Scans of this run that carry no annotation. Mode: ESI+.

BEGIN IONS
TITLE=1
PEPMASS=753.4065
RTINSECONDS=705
184.0716 10
361.2726 19
362.2800 7
363.2871 13
392.2896 6
709.3783 100
710.3833 59
711.3770 81
712.3783 29
713.3793 6
END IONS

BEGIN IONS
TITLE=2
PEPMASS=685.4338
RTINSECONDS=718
137.0608 5
181.0842 4
184.0740 5
195.0990 4
207.0953 4
237.1245 4
255.1276 5
325.1643 4
353.1645 3
685.4348 100
END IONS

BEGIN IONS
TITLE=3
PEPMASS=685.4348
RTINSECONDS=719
137.0560 5
157.0888 3
253.1101 3
295.1483 3
319.1224 2
409.2377 3
497.2831 3
547.2604 2
683.3252 3
685.4384 100
END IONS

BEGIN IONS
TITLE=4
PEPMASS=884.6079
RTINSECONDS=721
119.0890 6
184.0730 14
237.1067 5
283.0190 12
329.1572 7
526.3336 4
593.3323 5
812.5084 5
880.7387 5
884.6042 100
END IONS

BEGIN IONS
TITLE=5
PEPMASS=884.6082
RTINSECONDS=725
111.1156 7
165.0528 4
183.0642 4
184.0741 31
186.0771 5
335.3068 4
485.1323 4
606.5367 4
880.6873 6
884.6079 100
END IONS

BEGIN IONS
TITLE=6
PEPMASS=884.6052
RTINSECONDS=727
137.1379 5
184.0724 21
209.0670 4
211.1457 8
338.3077 4
512.2552 5
728.5894 4
814.6973 4
817.6238 6
884.6040 100
END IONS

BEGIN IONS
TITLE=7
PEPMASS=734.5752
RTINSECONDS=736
184.0727 100
184.1082 5
185.0750 12
294.3144 5
339.2867 13
340.2908 6
361.2664 4
393.2938 4
427.2138 4
607.2997 4
END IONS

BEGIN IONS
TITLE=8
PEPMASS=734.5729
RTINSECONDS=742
113.0642 5
151.1169 4
154.0704 4
184.0712 100
185.0771 7
339.2831 10
340.2968 14
375.2018 4
497.2820 7
734.5750 5
END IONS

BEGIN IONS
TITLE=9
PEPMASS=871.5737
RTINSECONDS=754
146.9847 14
184.0717 65
533.2571 13
592.2590 11
593.2816 31
809.5654 13
811.5685 17
813.5686 26
815.5815 22
871.5770 100
END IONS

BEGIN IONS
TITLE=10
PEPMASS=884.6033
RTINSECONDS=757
184.0731 65
283.0262 14
348.1266 11
351.1217 12
476.3392 11
821.6425 10
880.7209 11
881.7175 10
882.7512 10
884.6122 100
END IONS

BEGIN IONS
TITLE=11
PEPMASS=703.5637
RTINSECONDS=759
152.0415 6
184.0732 100
185.0773 7
266.2841 6
279.2696 10
339.2861 30
340.2911 12
364.2617 8
561.5052 6
561.5363 5
END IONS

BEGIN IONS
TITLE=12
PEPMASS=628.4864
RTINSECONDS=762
181.0796 7
193.0844 6
195.1042 6
249.1046 5
255.1198 12
267.1166 7
383.2484 5
560.5007 100
561.4968 42
562.4982 8
END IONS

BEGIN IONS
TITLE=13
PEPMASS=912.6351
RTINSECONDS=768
184.0731 16
223.0932 19
283.0185 12
683.5089 12
742.5658 21
742.6248 9
846.6462 10
909.5361 16
909.7451 9
912.6420 100
END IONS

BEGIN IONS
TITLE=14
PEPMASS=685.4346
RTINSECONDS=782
93.0583 1
184.0751 2
195.1021 2
365.1574 1
369.1877 1
496.2707 2
552.3329 1
608.3926 3
609.3949 2
685.4329 100
END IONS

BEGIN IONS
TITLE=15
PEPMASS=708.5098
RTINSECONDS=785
184.0750 44
439.2165 10
495.2646 78
496.2626 12
551.3281 100
552.3320 32
607.3934 96
608.3973 42
663.4564 76
664.4615 43
END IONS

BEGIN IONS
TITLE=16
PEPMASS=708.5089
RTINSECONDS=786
184.0729 32
495.2628 59
496.2727 12
551.3293 71
552.3241 18
553.3306 10
607.3891 100
608.3968 37
663.4509 62
664.4532 42
END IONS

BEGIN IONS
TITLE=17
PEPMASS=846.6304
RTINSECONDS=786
184.0727 100
663.5665 11
785.5353 19
786.5347 11
787.5452 27
788.5606 14
789.5862 14
791.5834 11
844.6137 28
846.6343 44
END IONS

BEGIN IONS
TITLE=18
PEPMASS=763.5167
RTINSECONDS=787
98.0708 2
101.0710 16
146.9819 5
184.0728 100
185.0738 11
186.0762 3
627.5396 3
705.4777 3
709.5222 5
760.5939 3
END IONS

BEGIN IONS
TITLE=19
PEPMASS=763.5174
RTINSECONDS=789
101.0711 10
146.9801 5
184.0728 100
185.0745 11
638.4587 2
705.4814 2
709.5093 3
END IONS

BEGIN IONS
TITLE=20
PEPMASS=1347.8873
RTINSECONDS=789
663.4507 16
664.4489 20
665.4578 13
666.4731 3
685.3395 3
685.4352 100
686.4370 44
687.4366 9
810.5989 3
1347.8832 25
END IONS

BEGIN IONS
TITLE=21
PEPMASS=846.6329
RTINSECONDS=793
146.9821 19
184.0722 100
185.0769 11
785.5392 21
786.5457 11
787.5571 51
788.5652 20
789.5693 14
844.6115 16
846.6313 38
END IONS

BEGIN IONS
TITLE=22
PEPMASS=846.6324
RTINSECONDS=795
184.0723 100
185.0746 4
785.5460 10
787.5543 18
788.5681 7
789.5766 10
790.5890 5
791.5912 6
844.6136 6
846.6373 27
END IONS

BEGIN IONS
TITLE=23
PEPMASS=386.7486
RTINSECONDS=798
184.0728 100
185.0710 7
197.0784 7
219.0695 10
237.9897 6
256.0029 10
272.9908 7
274.0107 11
275.9938 7
290.1396 7
END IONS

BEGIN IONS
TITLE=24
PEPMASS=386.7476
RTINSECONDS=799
168.0354 8
184.0721 100
185.0767 8
210.0422 6
237.9930 7
256.0001 31
268.0825 7
274.0095 24
356.2288 10
365.2311 11
END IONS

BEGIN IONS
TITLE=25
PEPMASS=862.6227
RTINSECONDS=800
184.0719 40
264.2669 67
265.2716 11
282.2789 17
502.4917 17
520.5067 100
521.5111 40
603.5283 15
605.5483 15
844.6118 21
END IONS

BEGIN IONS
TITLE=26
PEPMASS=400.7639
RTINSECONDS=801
86.1000 14
104.1076 16
124.9984 18
184.0738 100
256.0026 43
312.0318 14
335.1686 19
337.1855 14
353.1803 20
355.1887 51
END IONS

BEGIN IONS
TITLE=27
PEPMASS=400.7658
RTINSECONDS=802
184.0748 100
256.0017 48
274.0155 31
313.2065 47
331.2153 47
335.1707 36
337.1776 37
355.1878 69
368.3600 34
370.2414 34
END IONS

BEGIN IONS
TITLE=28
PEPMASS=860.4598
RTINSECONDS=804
184.0732 14
264.2653 9
502.4935 9
520.5052 100
521.5125 25
538.5181 15
603.5409 18
627.5320 9
844.6147 36
860.4645 16
END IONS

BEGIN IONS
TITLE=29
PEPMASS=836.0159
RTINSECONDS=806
129.1011 33
184.0726 33
203.1045 54
331.1944 27
671.4105 30
799.4578 34
832.2631 28
832.5132 36
832.7578 29
836.0132 100
END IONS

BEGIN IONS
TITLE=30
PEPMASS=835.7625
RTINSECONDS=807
129.1003 32
184.0729 46
203.1027 66
259.1028 28
331.1953 51
671.4077 40
810.0987 41
832.2584 34
832.5192 37
835.7622 100
END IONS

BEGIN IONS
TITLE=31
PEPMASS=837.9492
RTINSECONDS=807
184.0740 30
203.1004 54
326.1633 25
605.5490 24
655.5685 33
834.6669 23
835.5007 35
835.7626 100
836.0186 58
836.2601 71
END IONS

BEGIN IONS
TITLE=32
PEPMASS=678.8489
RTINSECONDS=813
86.0972 20
110.0690 15
120.0800 19
184.0727 100
185.1671 23
215.1330 14
497.2434 26
610.3301 34
612.3286 15
675.3808 15
END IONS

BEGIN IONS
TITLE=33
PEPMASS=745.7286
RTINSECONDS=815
84.0820 8
86.0605 7
86.0972 5
120.0821 10
129.1036 11
131.0801 8
157.0996 5
184.0725 100
185.0792 5
603.5232 7
END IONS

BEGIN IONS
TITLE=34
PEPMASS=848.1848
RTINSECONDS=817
110.0726 37
120.0790 12
136.0761 29
185.1653 49
190.0555 13
231.0945 11
630.2927 12
711.6243 12
807.9973 100
809.0122 14
END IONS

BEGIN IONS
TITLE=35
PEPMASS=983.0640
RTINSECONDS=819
84.0430 10
411.3912 9
452.1740 9
545.7577 11
557.3316 11
611.3795 9
756.8611 9
764.6724 9
922.0099 100
923.0197 16
END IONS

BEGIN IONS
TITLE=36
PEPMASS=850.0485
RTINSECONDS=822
120.0790 7
226.1696 10
332.1577 12
382.7035 9
503.5724 8
599.7674 7
676.9028 8
683.6290 8
807.9971 100
809.0045 12
END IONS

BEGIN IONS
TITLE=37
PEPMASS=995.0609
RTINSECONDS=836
157.0909 9
161.0151 9
232.0732 11
574.8970 10
743.2887 10
757.8794 8
862.8552 8
864.8700 8
922.0091 100
923.0079 26
END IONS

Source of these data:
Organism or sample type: Homo sapiens
Acquired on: maXis
Method: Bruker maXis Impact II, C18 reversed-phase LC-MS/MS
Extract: ethyl acetate and methanol
Material: sputum
Clinical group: cystic fibrosis
Dataset: Longitudinal CF Sputum Samples
